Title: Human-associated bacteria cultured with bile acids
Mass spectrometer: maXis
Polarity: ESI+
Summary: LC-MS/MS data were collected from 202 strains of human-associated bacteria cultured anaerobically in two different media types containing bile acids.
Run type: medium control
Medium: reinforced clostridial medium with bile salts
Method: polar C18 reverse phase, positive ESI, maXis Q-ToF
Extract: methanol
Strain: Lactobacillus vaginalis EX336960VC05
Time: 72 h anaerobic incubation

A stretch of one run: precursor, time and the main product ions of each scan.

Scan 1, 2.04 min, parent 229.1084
mass <- c(84.025, 84.063, 84.941, 85.021, 85.045, 86.077, 87.082, 95.954, 98.028, 105.924, 112.063, 113.086, 114.083, 116.054, 118.055, 118.070, 120.074, 127.986, 128.055, 128.922, 129.052, 132.040, 136.056, 138.076, 141.085, 155.026, 155.106, 157.059, 164.860, 168.905, 173.093, 181.087, 181.120, 181.934, 183.098, 186.078)
ab <- c(38, 7, 3, 5, 3, 100, 13, 3, 3, 4, 4, 4, 3, 96, 3, 4, 3, 3, 3, 3, 3, 3, 3, 10, 9, 3, 13, 3, 4, 3, 4, 4, 3, 3, 6, 3)

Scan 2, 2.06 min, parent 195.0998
mass <- c(82.914, 84.062, 84.939, 91.034, 98.042, 99.047, 100.863, 107.031, 110.049, 124.093, 135.028, 141.029, 141.049, 146.056, 150.007, 160.897, 169.064, 169.120, 193.121, 195.099)
ab <- c(10, 11, 16, 7, 100, 10, 9, 27, 11, 13, 97, 8, 8, 7, 8, 8, 11, 14, 9, 25)

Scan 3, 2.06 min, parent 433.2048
mass <- c(84.025, 86.041, 86.075, 110.055, 114.042, 141.093, 144.063, 146.045, 155.071, 158.087, 159.031, 169.092, 176.114, 185.040, 188.058, 189.063, 200.133, 201.115, 202.117, 203.089, 205.085, 206.084, 209.090, 212.089, 235.133, 239.103, 255.131, 269.048, 285.152, 288.102, 297.162, 326.158, 344.178, 353.191, 364.182, 415.208)
ab <- c(7, 5, 4, 7, 3, 4, 5, 28, 4, 4, 3, 4, 3, 6, 100, 26, 4, 3, 3, 6, 29, 5, 3, 3, 3, 4, 5, 4, 4, 5, 3, 3, 4, 3, 4, 3)

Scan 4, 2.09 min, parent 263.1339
mass <- c(81.015, 82.056, 84.022, 84.062, 85.943, 86.077, 87.078, 91.035, 95.045, 110.052, 114.049, 119.038, 120.064, 129.087, 130.069, 133.013, 144.067, 155.062, 157.121, 162.086, 165.083, 166.047, 167.069, 169.118, 171.023, 173.072, 182.114, 195.064, 199.938, 226.035, 228.090, 239.095, 244.156, 245.091, 248.171, 251.039)
ab <- c(5, 5, 5, 10, 4, 100, 4, 7, 5, 6, 4, 4, 28, 4, 26, 5, 5, 4, 6, 5, 5, 4, 16, 4, 5, 4, 4, 20, 4, 4, 4, 5, 17, 6, 5, 5)

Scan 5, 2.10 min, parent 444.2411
mass <- c(84.026, 86.077, 101.052, 129.089, 130.034, 133.044, 147.061, 148.063, 155.066, 173.115, 175.107, 185.153, 195.070, 198.114, 199.094, 201.110, 213.076, 227.093, 230.104, 231.108, 244.119, 245.121, 246.122)
ab <- c(4, 25, 2, 3, 25, 4, 92, 4, 2, 24, 3, 3, 2, 3, 2, 5, 6, 23, 22, 2, 100, 17, 2)

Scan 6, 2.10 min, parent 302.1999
mass <- c(83.045, 84.025, 84.063, 86.046, 86.076, 97.058, 101.055, 104.035, 105.039, 110.055, 113.058, 116.054, 120.028, 130.035, 133.093, 136.063, 145.080, 171.069, 171.997, 173.078, 179.995, 184.100, 185.077, 188.056, 189.113, 190.057, 192.882, 194.067, 199.136, 204.045, 217.120, 226.109, 229.100, 231.092, 240.728, 285.128)
ab <- c(13, 41, 26, 18, 100, 17, 13, 11, 11, 17, 17, 11, 19, 18, 14, 12, 16, 19, 12, 15, 13, 13, 18, 12, 15, 18, 12, 13, 14, 15, 19, 16, 15, 12, 14, 13)

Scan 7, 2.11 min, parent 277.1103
mass <- c(84.062, 86.080, 88.003, 91.035, 97.012, 98.044, 100.004, 107.030, 110.053, 112.004, 112.058, 120.064, 122.052, 130.016, 132.063, 136.059, 146.012, 147.077, 150.039, 152.088, 155.072, 158.012, 161.098, 162.032, 168.062, 186.079, 191.048, 205.053, 210.034, 218.085, 221.163, 223.096, 230.153, 231.135, 233.120, 244.155)
ab <- c(44, 10, 13, 15, 9, 13, 33, 9, 29, 85, 15, 100, 12, 37, 12, 32, 17, 15, 8, 8, 8, 50, 8, 13, 8, 12, 8, 8, 9, 8, 8, 8, 9, 15, 9, 13)

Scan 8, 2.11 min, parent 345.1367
mass <- c(84.060, 86.078, 91.036, 101.054, 102.035, 110.056, 112.069, 120.063, 129.086, 130.049, 130.073, 136.060, 153.049, 155.067, 157.084, 162.047, 165.039, 170.047, 173.114, 175.105, 191.017, 195.104, 196.102, 201.111, 205.091, 253.084, 261.101, 262.132, 269.012, 284.075, 284.125, 297.179, 315.965, 321.188, 343.135, 343.182)
ab <- c(43, 53, 18, 19, 14, 49, 22, 17, 18, 35, 16, 100, 10, 13, 33, 19, 20, 13, 25, 19, 10, 10, 11, 10, 26, 20, 17, 34, 11, 11, 34, 10, 11, 11, 20, 14)

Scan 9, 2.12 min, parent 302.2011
mass <- c(84.063, 84.938, 86.040, 86.077, 88.021, 90.035, 96.025, 113.055, 122.048, 127.071, 129.085, 130.049, 132.086, 145.081, 147.061, 150.065, 157.068, 161.083, 173.080, 182.069, 184.114, 199.168, 212.130, 213.130, 215.159, 228.168, 229.146, 239.146, 243.031, 243.148, 254.071, 258.009, 280.056, 285.195, 286.027, 299.975)
ab <- c(17, 7, 17, 100, 8, 10, 10, 15, 8, 9, 10, 8, 7, 9, 10, 8, 7, 9, 11, 9, 8, 24, 8, 7, 8, 7, 8, 14, 7, 10, 12, 9, 8, 7, 8, 7)

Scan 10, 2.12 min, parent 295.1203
mass <- c(84.025, 84.059, 86.076, 86.974, 100.000, 103.038, 110.049, 119.066, 120.064, 127.058, 133.977, 134.056, 136.060, 138.036, 146.011, 163.072, 164.017, 166.073, 170.102, 174.072, 180.907, 182.117, 185.025, 187.074, 195.035, 195.138, 214.908, 218.055, 227.063, 228.054, 228.110, 229.063, 231.103, 240.089, 260.029, 278.119)
ab <- c(23, 10, 7, 5, 8, 6, 7, 4, 100, 5, 5, 5, 8, 4, 18, 5, 6, 35, 4, 5, 5, 10, 4, 5, 5, 5, 5, 5, 9, 5, 7, 6, 6, 6, 5, 6)

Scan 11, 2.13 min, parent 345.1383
mass <- c(84.060, 86.078, 88.018, 91.034, 100.055, 101.053, 109.021, 110.056, 111.059, 116.053, 122.058, 129.055, 129.083, 130.048, 136.059, 138.050, 142.029, 155.068, 156.063, 157.083, 158.078, 159.077, 171.050, 181.052, 188.057, 199.996, 212.099, 213.080, 225.153, 244.155, 262.131, 275.176, 283.146, 284.129, 309.121, 326.151)
ab <- c(6, 39, 8, 14, 9, 8, 6, 13, 6, 13, 9, 6, 12, 17, 100, 8, 6, 16, 9, 19, 6, 10, 8, 7, 10, 6, 7, 9, 7, 6, 6, 7, 7, 18, 7, 7)

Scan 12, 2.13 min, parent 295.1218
mass <- c(83.040, 84.025, 84.061, 86.076, 93.053, 100.002, 107.032, 110.054, 110.079, 112.071, 113.053, 119.059, 120.064, 121.072, 125.060, 126.039, 127.043, 130.081, 146.011, 166.071, 170.960, 175.106, 180.978, 186.079, 190.089, 192.033, 198.079, 199.075, 208.092, 233.122, 234.104, 258.124, 263.084, 268.999, 270.122, 276.132)
ab <- c(7, 45, 12, 11, 7, 13, 22, 16, 7, 7, 7, 8, 100, 15, 7, 7, 7, 8, 7, 32, 7, 8, 11, 8, 9, 7, 8, 7, 9, 7, 9, 7, 10, 9, 8, 8)

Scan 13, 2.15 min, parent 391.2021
mass <- c(84.027, 84.063, 86.040, 86.078, 88.020, 114.038, 116.055, 118.070, 120.067, 128.086, 129.085, 130.084, 132.087, 150.077, 159.078, 164.093, 169.119, 177.090, 189.075, 196.122, 198.101, 212.117, 216.112, 230.128, 231.131, 231.161, 249.104, 292.104, 307.090, 307.161, 309.177, 315.962, 338.171, 339.183, 355.184, 375.208)
ab <- c(19, 13, 20, 18, 14, 19, 16, 12, 11, 13, 21, 11, 15, 34, 17, 47, 12, 30, 57, 39, 17, 30, 23, 100, 13, 32, 14, 11, 12, 18, 74, 12, 16, 32, 33, 14)

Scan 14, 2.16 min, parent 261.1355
mass <- c(80.029, 82.048, 84.025, 84.062, 85.029, 85.048, 86.077, 104.035, 107.036, 110.050, 116.054, 120.062, 125.052, 129.087, 130.072, 132.084, 136.058, 139.035, 140.070, 142.034, 146.045, 150.042, 151.962, 159.079, 167.066, 172.093, 193.060, 195.065, 197.086, 198.098, 199.074, 209.115, 211.028, 212.912, 215.116, 244.155)
ab <- c(3, 4, 29, 34, 10, 4, 100, 12, 5, 8, 4, 8, 4, 13, 9, 10, 4, 6, 5, 5, 6, 13, 3, 7, 9, 5, 6, 12, 3, 3, 3, 3, 4, 4, 3, 7)

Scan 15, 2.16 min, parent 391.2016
mass <- c(84.063, 86.041, 86.076, 110.054, 116.055, 120.063, 127.031, 129.047, 129.085, 143.099, 148.064, 150.079, 152.089, 164.091, 166.107, 170.063, 174.063, 177.086, 182.106, 189.074, 194.105, 196.120, 197.115, 198.104, 200.117, 212.116, 214.137, 215.135, 230.127, 272.147, 309.172, 310.175, 339.185, 355.181, 357.192, 375.209)
ab <- c(45, 27, 23, 14, 11, 18, 13, 11, 16, 10, 13, 10, 13, 23, 13, 10, 11, 16, 10, 56, 13, 26, 17, 11, 14, 39, 17, 10, 100, 9, 59, 9, 23, 15, 15, 13)

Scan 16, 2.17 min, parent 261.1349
mass <- c(84.024, 84.061, 85.056, 86.077, 87.081, 91.036, 94.032, 102.034, 103.034, 104.036, 105.051, 110.054, 111.038, 114.023, 116.051, 119.033, 121.060, 125.057, 126.023, 129.086, 130.055, 130.069, 130.090, 132.084, 142.035, 151.070, 156.135, 157.119, 158.079, 167.066, 169.070, 170.049, 195.064, 208.064, 244.154, 255.092)
ab <- c(48, 45, 4, 100, 6, 13, 5, 4, 4, 5, 6, 15, 18, 4, 4, 6, 4, 4, 4, 28, 5, 5, 4, 5, 5, 6, 4, 4, 5, 10, 4, 6, 24, 4, 5, 4)

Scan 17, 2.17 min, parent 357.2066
mass <- c(81.017, 84.026, 84.061, 86.078, 98.042, 107.032, 108.038, 110.054, 112.073, 127.070, 128.091, 129.083, 141.088, 143.106, 147.064, 155.067, 178.039, 179.109, 181.126, 185.093, 187.098, 191.078, 199.165, 213.081, 215.066, 216.049, 225.113, 244.118, 258.138, 268.130, 281.118, 292.171, 296.105, 332.203, 344.149, 346.255)
ab <- c(16, 13, 46, 68, 12, 17, 12, 18, 12, 46, 11, 21, 13, 31, 13, 100, 11, 12, 19, 14, 11, 15, 14, 12, 16, 13, 19, 21, 12, 14, 12, 15, 17, 12, 13, 17)

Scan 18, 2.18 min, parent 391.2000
mass <- c(84.026, 84.061, 86.040, 100.005, 110.055, 116.055, 120.064, 127.021, 129.086, 132.066, 132.088, 150.076, 164.092, 164.905, 185.084, 189.073, 194.105, 196.123, 210.101, 212.115, 213.117, 216.110, 229.090, 230.130, 231.158, 242.096, 248.139, 263.165, 307.157, 309.172, 319.131, 326.109, 338.172, 339.184, 355.174, 357.197)
ab <- c(14, 18, 27, 6, 6, 10, 53, 11, 9, 7, 13, 25, 27, 8, 10, 35, 16, 16, 10, 17, 9, 13, 7, 100, 8, 11, 7, 11, 44, 71, 7, 8, 8, 8, 11, 26)

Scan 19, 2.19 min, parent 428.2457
mass <- c(84.061, 86.040, 86.076, 100.021, 110.054, 114.049, 128.054, 129.089, 130.036, 140.055, 146.044, 147.062, 155.067, 157.123, 169.087, 203.096, 223.106, 223.140, 226.135, 227.090, 244.081, 244.120, 245.124, 253.120, 280.135, 286.150, 321.154, 324.079, 333.178, 335.062, 343.124, 345.164, 358.114, 362.760, 379.203, 393.214)
ab <- c(8, 7, 28, 8, 24, 17, 9, 13, 17, 8, 7, 63, 13, 7, 8, 9, 7, 7, 7, 15, 6, 100, 12, 6, 7, 10, 6, 6, 7, 7, 7, 6, 9, 7, 7, 8)

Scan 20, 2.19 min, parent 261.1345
mass <- c(84.026, 84.060, 86.077, 95.040, 97.057, 104.039, 110.054, 116.019, 120.067, 122.042, 128.052, 129.086, 130.033, 130.073, 130.090, 133.086, 138.030, 142.023, 144.072, 145.069, 150.038, 152.091, 157.090, 158.069, 159.079, 167.069, 169.049, 170.046, 178.045, 195.064, 198.104, 209.085, 213.055, 232.041, 244.155, 253.098)
ab <- c(59, 67, 100, 13, 7, 8, 23, 7, 11, 7, 11, 38, 28, 12, 13, 8, 7, 12, 14, 14, 7, 7, 7, 9, 22, 19, 8, 11, 7, 20, 13, 8, 7, 8, 12, 8)

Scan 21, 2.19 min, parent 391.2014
mass <- c(84.025, 84.062, 85.008, 86.041, 110.055, 116.053, 120.064, 128.091, 129.086, 150.078, 156.057, 159.077, 164.094, 172.085, 177.090, 181.120, 183.108, 185.152, 189.072, 194.106, 196.119, 197.122, 212.114, 213.123, 216.113, 230.130, 231.132, 231.160, 307.156, 309.172, 310.175, 355.181, 356.189, 357.200, 373.192, 375.204)
ab <- c(11, 17, 6, 17, 11, 7, 19, 7, 9, 13, 11, 7, 34, 7, 6, 7, 6, 8, 20, 6, 9, 7, 17, 11, 14, 100, 7, 6, 35, 51, 7, 20, 9, 15, 8, 7)

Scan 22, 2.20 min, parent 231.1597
mass <- c(84.026, 84.061, 86.077, 87.081, 96.060, 98.040, 107.045, 110.052, 112.069, 115.960, 116.053, 117.061, 118.063, 124.082, 128.043, 129.086, 130.073, 132.085, 156.019, 166.045, 167.999, 171.106, 183.100, 184.099, 202.026, 211.103, 218.939)
ab <- c(27, 7, 74, 6, 4, 3, 2, 9, 2, 3, 100, 13, 2, 2, 2, 2, 2, 8, 2, 2, 2, 3, 8, 3, 2, 2, 2)

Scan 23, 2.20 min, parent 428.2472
mass <- c(85.010, 86.040, 86.078, 96.027, 102.036, 110.051, 114.053, 120.064, 129.086, 130.033, 141.086, 147.062, 147.089, 148.064, 156.085, 157.119, 158.081, 159.097, 176.062, 185.095, 194.108, 199.056, 203.090, 206.071, 208.105, 209.083, 227.090, 228.094, 244.119, 245.122, 272.163, 303.152, 312.155, 324.070, 345.140, 409.189)
ab <- c(3, 3, 11, 3, 4, 5, 5, 4, 4, 14, 3, 71, 4, 5, 5, 17, 4, 3, 3, 3, 4, 4, 5, 3, 3, 3, 16, 4, 100, 9, 3, 3, 3, 3, 5, 4)

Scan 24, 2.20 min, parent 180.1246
mass <- c(79.032, 79.931, 84.061, 85.061, 86.077, 87.924, 95.955, 97.951, 110.053, 112.057, 113.947, 114.931, 115.958, 119.037, 120.921, 121.979, 124.999, 131.040, 131.994, 137.074, 141.943, 147.100, 149.097, 150.078, 152.096, 158.073, 158.952, 159.045, 159.127, 168.916, 171.949, 176.970, 178.107)
ab <- c(5, 7, 100, 5, 11, 6, 7, 18, 6, 7, 14, 5, 10, 5, 6, 7, 6, 8, 5, 9, 6, 9, 6, 5, 5, 5, 6, 3, 9, 5, 8, 6, 5)

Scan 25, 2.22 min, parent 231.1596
mass <- c(84.025, 84.061, 86.078, 87.082, 97.046, 110.055, 114.085, 116.054, 117.057, 120.062, 129.086, 132.086, 138.049, 138.078, 168.068, 170.102, 175.108, 181.087, 181.122, 209.129)
ab <- c(33, 8, 89, 3, 2, 5, 2, 100, 6, 3, 4, 9, 2, 4, 3, 2, 2, 3, 2, 2)

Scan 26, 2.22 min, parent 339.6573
mass <- c(84.025, 86.042, 86.077, 110.053, 112.071, 115.070, 120.063, 129.086, 130.033, 143.067, 147.062, 153.051, 155.076, 157.092, 175.108, 177.086, 186.073, 187.060, 207.072, 221.094, 226.116, 227.092, 227.125, 244.119, 244.156, 248.106, 249.091, 266.114, 267.120, 287.118, 288.101, 289.108, 304.159, 305.128, 323.141, 324.146)
ab <- c(21, 11, 33, 100, 11, 10, 91, 30, 44, 19, 41, 10, 26, 9, 18, 15, 18, 11, 10, 20, 8, 30, 8, 40, 11, 11, 26, 65, 13, 11, 35, 7, 9, 70, 63, 10)

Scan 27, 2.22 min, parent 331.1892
mass <- c(86.042, 86.078, 102.038, 110.050, 112.072, 113.053, 119.031, 120.066, 124.072, 127.070, 129.088, 136.056, 141.086, 142.994, 147.027, 151.077, 152.059, 165.089, 169.151, 173.077, 175.105, 177.083, 182.067, 184.100, 187.135, 197.119, 198.062, 206.085, 217.111, 222.149, 243.118, 251.117, 255.094, 267.124, 288.187, 319.064)
ab <- c(21, 100, 27, 75, 13, 20, 15, 30, 22, 13, 44, 32, 21, 13, 13, 16, 19, 13, 15, 19, 28, 14, 13, 27, 25, 36, 23, 15, 40, 20, 13, 29, 21, 14, 14, 21)

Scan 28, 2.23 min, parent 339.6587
mass <- c(84.062, 86.041, 86.078, 102.036, 110.054, 115.071, 116.053, 120.063, 129.086, 136.060, 147.062, 155.077, 159.063, 165.039, 175.106, 177.087, 178.093, 197.087, 227.097, 238.112, 244.118, 244.157, 245.120, 248.103, 249.088, 253.158, 266.115, 269.121, 284.125, 288.103, 289.103, 300.109, 305.127, 306.126, 323.139, 326.133)
ab <- c(15, 17, 13, 10, 94, 15, 14, 100, 21, 8, 26, 35, 10, 10, 27, 45, 16, 10, 24, 9, 25, 17, 10, 8, 26, 8, 50, 9, 11, 25, 8, 9, 29, 12, 81, 15)

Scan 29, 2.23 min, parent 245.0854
mass <- c(84.024, 84.062, 85.067, 86.040, 86.077, 88.021, 91.035, 96.061, 99.069, 110.054, 112.073, 114.034, 115.037, 115.069, 118.046, 120.061, 130.033, 130.074, 134.027, 140.058, 141.051, 141.087, 142.018, 151.088, 154.058, 169.084, 170.013, 183.134, 195.066, 197.081, 197.120, 198.055, 198.082, 200.002, 226.045, 227.090)
ab <- c(7, 23, 5, 8, 12, 4, 7, 4, 5, 16, 4, 8, 4, 4, 5, 5, 11, 6, 5, 4, 25, 4, 8, 4, 6, 6, 11, 5, 5, 100, 5, 6, 13, 4, 4, 7)

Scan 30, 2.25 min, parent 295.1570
mass <- c(84.062, 84.939, 86.041, 86.077, 91.036, 102.039, 110.055, 112.068, 116.054, 119.035, 120.064, 127.023, 129.088, 134.084, 136.058, 140.067, 146.007, 157.093, 164.072, 165.041, 167.070, 175.105, 177.091, 182.067, 195.102, 203.023, 208.085, 209.081, 212.117, 226.080, 231.117, 232.140, 244.157, 250.081, 254.155, 277.108)
ab <- c(25, 8, 9, 100, 9, 13, 56, 16, 9, 9, 31, 9, 21, 6, 26, 6, 12, 9, 12, 22, 10, 6, 9, 11, 7, 7, 8, 7, 7, 6, 13, 7, 8, 6, 10, 8)

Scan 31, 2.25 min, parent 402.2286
mass <- c(83.040, 84.024, 84.060, 86.041, 86.077, 87.037, 87.081, 101.052, 102.038, 110.053, 113.050, 115.069, 127.070, 129.086, 130.049, 133.046, 133.099, 140.067, 143.104, 155.067, 157.082, 158.077, 171.061, 171.099, 172.102, 183.135, 201.116, 226.145, 232.117, 235.108, 244.120, 252.133, 284.123, 289.145, 362.194, 380.200)
ab <- c(8, 15, 35, 16, 58, 7, 9, 9, 20, 30, 9, 16, 14, 100, 9, 86, 7, 7, 7, 18, 34, 7, 11, 31, 16, 12, 7, 10, 27, 9, 11, 7, 8, 12, 8, 8)

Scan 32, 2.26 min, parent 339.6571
mass <- c(84.062, 86.041, 86.078, 102.035, 110.053, 116.052, 120.065, 121.067, 129.086, 130.089, 136.061, 141.050, 143.066, 147.062, 156.064, 158.080, 159.062, 166.050, 171.064, 175.106, 177.089, 178.094, 187.061, 205.083, 227.094, 238.109, 244.119, 266.115, 269.113, 287.130, 300.112, 304.152, 310.101, 317.133, 323.137, 326.137)
ab <- c(15, 32, 6, 8, 18, 7, 100, 11, 29, 4, 11, 4, 11, 5, 6, 18, 9, 6, 11, 25, 76, 4, 5, 6, 8, 4, 10, 7, 5, 4, 10, 7, 4, 4, 5, 8)

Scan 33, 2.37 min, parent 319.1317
mass <- c(83.041, 84.025, 84.061, 86.077, 95.044, 110.054, 111.056, 112.068, 120.065, 122.043, 123.047, 129.087, 130.049, 130.070, 132.086, 136.059, 145.057, 156.060, 157.092, 159.077, 160.075, 164.059, 169.067, 172.074, 188.056, 211.132, 213.104, 214.083, 221.092, 231.114, 232.123, 243.064, 244.155, 256.099, 259.113, 277.127)
ab <- c(5, 7, 33, 30, 8, 50, 9, 4, 38, 100, 8, 36, 7, 4, 6, 5, 7, 16, 5, 7, 9, 8, 6, 11, 8, 5, 6, 13, 5, 55, 6, 5, 5, 5, 5, 12)

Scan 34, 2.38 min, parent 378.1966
mass <- c(84.024, 84.061, 86.078, 91.037, 98.041, 110.054, 115.068, 116.054, 119.033, 120.064, 126.038, 127.069, 129.086, 130.040, 136.060, 137.064, 155.067, 156.064, 157.081, 169.121, 173.116, 176.067, 177.092, 182.068, 195.071, 196.047, 197.117, 215.127, 221.091, 227.089, 230.106, 235.134, 249.090, 279.125)
ab <- c(6, 14, 18, 3, 2, 13, 2, 24, 6, 13, 2, 3, 16, 3, 100, 8, 3, 2, 4, 6, 2, 6, 2, 3, 3, 2, 3, 4, 19, 3, 2, 26, 5, 3)

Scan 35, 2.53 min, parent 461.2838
mass <- c(84.025, 84.061, 86.077, 93.027, 101.055, 102.036, 110.054, 111.054, 115.071, 120.063, 121.065, 129.086, 132.087, 136.059, 138.050, 159.079, 169.118, 171.066, 171.099, 178.122, 179.121, 183.138, 187.092, 206.116, 211.134, 221.116, 223.145, 224.147, 229.108, 230.143, 234.111, 244.118, 251.140, 252.142, 330.185, 433.288)
ab <- c(4, 6, 30, 6, 4, 4, 100, 5, 4, 15, 4, 8, 4, 9, 8, 5, 4, 8, 4, 46, 5, 11, 4, 6, 6, 7, 87, 7, 4, 4, 5, 4, 49, 5, 9, 5)

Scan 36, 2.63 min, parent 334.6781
mass <- c(85.019, 86.077, 87.079, 88.020, 96.064, 115.035, 120.064, 125.055, 132.086, 136.062, 139.072, 141.087, 156.087, 157.094, 166.071, 167.068, 173.117, 183.102, 183.136, 184.095, 185.096, 195.065, 201.112, 202.117, 212.091, 213.095, 223.095, 229.108, 229.145, 230.149, 239.128, 263.131, 264.126, 267.125, 309.139, 326.165)
ab <- c(2, 37, 4, 8, 2, 3, 5, 6, 4, 2, 3, 12, 17, 3, 8, 23, 5, 6, 12, 18, 2, 12, 100, 8, 55, 6, 2, 5, 37, 3, 4, 3, 5, 6, 16, 6)

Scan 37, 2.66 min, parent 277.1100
mass <- c(84.024, 86.078, 103.036, 107.031, 120.064, 121.066, 131.031, 136.061, 147.062, 149.044, 166.073, 186.080, 228.124, 229.143, 231.102)
ab <- c(28, 10, 3, 12, 100, 7, 4, 9, 2, 3, 13, 4, 2, 2, 2)

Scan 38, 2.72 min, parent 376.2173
mass <- c(84.024, 86.077, 98.041, 98.078, 107.033, 110.053, 116.054, 120.064, 121.065, 126.038, 129.085, 136.062, 140.057, 143.101, 146.012, 155.105, 159.076, 166.075, 167.071, 169.119, 172.101, 183.136, 185.152, 188.060, 211.132, 217.122, 223.146, 229.144, 230.146, 244.151, 245.116, 263.131, 265.148, 316.154, 347.130, 357.110)
ab <- c(2, 32, 6, 3, 3, 4, 2, 69, 7, 3, 4, 3, 2, 3, 2, 3, 3, 5, 4, 4, 4, 19, 12, 5, 2, 13, 4, 100, 5, 2, 4, 3, 3, 2, 2, 2)

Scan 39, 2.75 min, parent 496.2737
mass <- c(84.061, 86.079, 110.054, 114.074, 120.064, 127.071, 129.087, 130.048, 136.062, 155.065, 164.059, 166.075, 169.048, 169.120, 173.115, 181.086, 183.063, 183.136, 184.138, 187.096, 197.118, 211.131, 215.122, 226.144, 229.150, 231.158, 238.107, 239.109, 241.157, 266.104, 267.109, 268.160, 328.222, 351.196, 352.201, 379.191)
ab <- c(7, 21, 9, 5, 9, 9, 10, 4, 14, 12, 4, 4, 5, 13, 5, 6, 14, 100, 17, 5, 4, 7, 5, 5, 9, 9, 13, 4, 4, 67, 8, 6, 5, 55, 11, 7)

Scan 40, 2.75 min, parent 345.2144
mass <- c(83.040, 86.078, 87.080, 91.035, 110.054, 111.056, 116.054, 119.032, 132.086, 136.062, 138.052, 166.047, 178.120, 179.125, 182.083, 183.137, 185.152, 197.090, 206.119, 211.133, 214.119, 223.145, 224.149, 229.144, 230.145, 233.130, 234.116, 235.116, 251.141, 252.144, 261.125, 262.134, 279.134, 306.209, 319.206, 330.188)
ab <- c(5, 27, 4, 4, 74, 9, 30, 3, 4, 4, 12, 13, 19, 3, 3, 10, 5, 3, 8, 7, 5, 71, 11, 32, 5, 11, 16, 4, 100, 14, 4, 4, 10, 3, 3, 4)
